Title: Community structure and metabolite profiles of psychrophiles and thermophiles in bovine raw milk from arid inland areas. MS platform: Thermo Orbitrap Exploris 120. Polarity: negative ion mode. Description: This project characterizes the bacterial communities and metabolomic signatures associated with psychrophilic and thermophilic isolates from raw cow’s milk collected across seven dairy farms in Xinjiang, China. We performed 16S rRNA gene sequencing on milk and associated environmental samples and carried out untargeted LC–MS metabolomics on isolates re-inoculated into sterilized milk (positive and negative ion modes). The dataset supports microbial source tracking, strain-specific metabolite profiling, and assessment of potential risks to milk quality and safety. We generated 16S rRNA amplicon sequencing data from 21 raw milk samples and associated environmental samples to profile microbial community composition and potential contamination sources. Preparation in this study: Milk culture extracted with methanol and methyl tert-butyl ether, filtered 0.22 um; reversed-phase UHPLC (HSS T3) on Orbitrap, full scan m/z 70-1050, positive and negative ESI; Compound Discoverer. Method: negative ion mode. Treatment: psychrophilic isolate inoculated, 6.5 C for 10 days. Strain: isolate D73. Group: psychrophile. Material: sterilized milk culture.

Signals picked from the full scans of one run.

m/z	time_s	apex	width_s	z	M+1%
211.0465	263	1.5e4	8	-	-
111.0090	263	1.4e4	5	-	-
415.1652	263	1.2e4	2	-	-
294.9825	263	3.0e4	3	-	-
385.1327	264	3.8e4	2	1	25
353.1947	264	1.3e4	2	-	-
129.0559	264	8.7e4	4	-	-
277.9081	264	2.1e4	2	-	-
180.0316	264	1.8e4	4	-	-
424.9887	264	1.5e4	22	-	-
230.9864	265	2.7e4	4	-	-
227.1654	265	1.6e4	2	-	-
194.9167	265	2.4e4	6	-	-
514.2849	265	1.9e4	2	-	-
129.0558	266	8.4e4	2	-	-
281.1420	266	1.5e4	5	-	-
257.1396	267	1.3e4	3	-	-
350.0402	267	1.1e5	29	-	-
583.3610	267	4.3e4	6	-	-
345.0839	267	2.6e4	2	-	-
405.9809	267	2.2e4	24	-	-
144.0457	267	7.1e4	3	-	-
225.1499	267	1.9e4	3	-	-
355.0194	267	1.5e4	25	-	-
111.0202	268	6.2e4	47	-	-
324.0214	268	4.6e4	25	-	-
344.2187	268	1.7e4	3	-	-
295.1557	268	1.5e4	2	-	-
154.9473	268	2.9e4	37	-	-
223.0287	268	3.2e4	3	-	-
221.0822	268	1.6e4	3	-	-
325.0183	269	1.2e5	24	-	-
373.0212	269	1.1e5	2	1	21
289.0411	269	4.5e4	27	-	-
388.9672	269	4.2e4	26	1	33
252.0736	269	2.3e4	3	-	-
194.9176	269	2.1e4	6	-	-
236.0787	269	1.8e4	3	-	-
352.0369	269	1.5e4	7	-	-
100.9338	269	9.7e4	6	-	-
